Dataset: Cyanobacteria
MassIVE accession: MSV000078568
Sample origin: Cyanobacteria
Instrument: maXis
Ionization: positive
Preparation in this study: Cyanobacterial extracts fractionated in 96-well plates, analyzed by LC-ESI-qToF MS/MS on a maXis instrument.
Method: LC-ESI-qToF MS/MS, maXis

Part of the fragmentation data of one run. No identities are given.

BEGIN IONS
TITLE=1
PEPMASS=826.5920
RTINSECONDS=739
158.962 441
179.129 209
200.206 204
224.994 232
226.951 459
282.318 218
290.281 204
359.284 277
442.310 236
502.868 232
550.617 209
584.610 999
585.612 218
601.982 241
608.876 223
613.643 309
702.858 214
781.631 209
823.546 204
823.746 277
824.584 295
824.785 218
END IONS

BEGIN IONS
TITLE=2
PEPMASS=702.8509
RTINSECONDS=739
105.075 74
158.963 419
226.952 999
229.967 103
233.113 136
273.147 91
290.129 75
291.164 75
362.929 287
385.198 77
391.252 75
430.913 406
431.918 152
431.950 98
440.353 83
498.901 367
566.895 119
633.026 83
699.022 95
699.373 77
699.644 74
700.657 180
END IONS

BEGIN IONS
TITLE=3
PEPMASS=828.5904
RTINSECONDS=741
142.947 84
146.071 74
226.950 183
243.000 72
310.193 68
321.239 63
365.212 68
404.983 63
498.904 71
539.283 75
556.841 66
557.274 68
584.617 158
585.613 164
612.645 71
614.645 77
628.847 75
661.392 78
698.638 66
765.498 77
826.606 999
827.068 65
END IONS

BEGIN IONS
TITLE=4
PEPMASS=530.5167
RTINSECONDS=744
118.047 77
136.113 69
158.943 66
188.076 61
226.951 234
257.933 77
265.962 55
320.322 57
329.159 55
334.247 57
351.003 58
369.201 69
420.882 69
430.922 58
463.184 75
488.270 68
499.086 63
524.221 60
527.292 75
528.554 321
530.524 999
END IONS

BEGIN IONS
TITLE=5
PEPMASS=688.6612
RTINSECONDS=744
149.105 98
158.971 127
197.985 115
200.956 94
226.952 329
262.260 84
272.198 90
293.160 82
344.387 82
372.182 86
430.922 88
431.440 96
501.383 84
529.492 104
556.859 90
617.489 119
619.514 86
685.433 999
685.594 192
686.440 645
686.620 115
686.667 106
END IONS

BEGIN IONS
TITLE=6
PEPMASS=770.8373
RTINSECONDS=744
90.976 97
145.098 114
158.968 213
226.951 999
235.056 103
242.922 99
322.170 97
348.265 101
362.924 306
373.211 107
430.915 541
470.951 107
498.906 341
509.543 97
564.536 97
566.882 179
625.522 105
634.882 145
707.476 99
768.668 107
768.745 148
770.833 114
END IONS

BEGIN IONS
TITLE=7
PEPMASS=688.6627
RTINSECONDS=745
107.878 33
111.082 31
120.990 38
226.952 50
244.930 38
277.168 32
305.221 32
334.240 32
397.908 33
420.919 33
558.288 39
584.281 31
585.840 35
606.888 32
621.685 31
651.432 38
666.636 37
684.460 36
685.433 181
686.439 271
686.639 51
688.671 999
END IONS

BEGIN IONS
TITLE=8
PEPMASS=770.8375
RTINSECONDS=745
44.993 105
116.104 105
158.963 452
162.143 105
226.951 999
227.954 98
329.252 115
362.924 163
412.332 101
430.911 362
466.539 98
498.895 398
530.467 126
566.889 302
623.070 103
649.402 103
702.643 128
702.877 212
704.805 109
768.732 126
769.156 103
770.839 117
END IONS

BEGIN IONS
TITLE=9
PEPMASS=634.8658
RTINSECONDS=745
95.859 84
147.013 80
149.132 74
158.963 507
159.963 71
226.952 999
228.954 93
238.101 85
249.115 73
362.925 696
404.974 82
430.915 372
432.907 74
455.243 73
482.541 76
520.579 73
566.859 71
566.897 165
569.316 144
631.458 122
631.618 78
632.441 96
END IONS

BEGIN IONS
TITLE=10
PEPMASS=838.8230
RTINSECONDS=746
158.964 147
201.167 68
226.951 999
227.955 155
291.184 76
294.941 105
330.182 72
331.224 69
333.239 87
410.178 71
430.912 223
431.924 120
498.903 76
566.892 303
567.885 99
598.619 80
634.883 165
702.648 80
702.862 309
770.859 80
836.605 80
836.725 68
END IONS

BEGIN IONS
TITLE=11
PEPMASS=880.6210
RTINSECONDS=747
123.117 70
216.970 116
218.972 70
226.952 159
227.995 78
243.005 75
245.007 68
268.960 70
274.175 67
362.926 75
401.925 70
430.918 103
498.949 83
636.648 222
664.681 90
744.852 109
780.486 67
815.508 84
876.629 74
877.597 102
877.696 71
878.640 999
END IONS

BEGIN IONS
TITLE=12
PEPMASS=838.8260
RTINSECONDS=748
158.964 211
174.118 66
214.977 67
223.129 70
226.950 999
284.117 66
294.933 84
359.896 67
362.926 111
430.913 207
465.278 66
498.895 93
498.976 81
566.890 249
596.609 92
598.619 70
634.875 107
702.865 376
706.626 74
745.506 68
770.853 83
836.605 89
END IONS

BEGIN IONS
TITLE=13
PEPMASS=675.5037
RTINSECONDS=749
105.081 113
129.992 132
157.083 113
158.966 169
172.112 90
200.950 98
226.956 254
247.131 107
247.166 94
249.145 999
250.150 149
269.866 94
317.211 90
317.250 90
344.193 111
391.241 96
640.482 92
640.948 94
651.943 92
668.500 94
672.620 256
673.538 113
END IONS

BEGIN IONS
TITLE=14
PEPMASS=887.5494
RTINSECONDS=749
226.953 201
294.943 48
353.151 38
362.918 44
430.912 85
487.251 51
515.243 124
516.255 40
566.883 72
575.268 160
576.266 38
782.489 46
825.528 40
826.532 40
827.555 72
828.547 38
855.551 41
869.545 56
884.684 37
885.132 38
885.555 999
885.709 61
END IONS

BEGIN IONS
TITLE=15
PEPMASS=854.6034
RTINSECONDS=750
106.956 68
111.017 48
146.122 49
149.018 49
176.936 50
200.976 49
207.099 50
216.969 77
226.950 264
243.006 83
244.998 76
263.121 81
296.989 54
313.133 49
447.909 73
447.945 49
566.880 56
610.628 197
611.629 92
851.397 91
851.598 52
852.623 999
END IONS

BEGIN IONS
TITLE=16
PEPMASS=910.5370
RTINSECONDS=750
158.964 203
226.952 999
244.996 159
283.255 103
294.937 219
362.928 304
430.911 448
446.156 109
469.938 109
498.908 129
566.892 372
634.884 280
636.320 105
702.869 113
770.855 113
906.651 392
906.833 145
907.542 627
907.653 322
907.855 133
908.537 535
908.650 235
END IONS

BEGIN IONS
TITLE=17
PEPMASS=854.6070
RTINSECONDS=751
121.105 63
122.066 57
158.958 73
172.951 57
217.962 64
226.948 323
237.214 64
302.213 54
466.529 99
486.457 57
488.460 59
583.855 55
610.622 202
611.613 76
638.637 79
639.631 54
702.661 59
718.621 73
852.500 56
852.605 999
852.707 84
854.603 895
END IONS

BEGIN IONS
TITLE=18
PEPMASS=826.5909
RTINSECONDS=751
111.112 105
158.961 138
164.093 113
214.966 225
216.922 190
216.965 115
226.951 216
254.124 105
265.164 97
295.190 93
352.883 97
488.856 95
522.600 93
584.599 186
584.674 91
585.602 127
612.630 121
613.626 111
694.812 95
823.732 138
824.553 93
826.593 999
END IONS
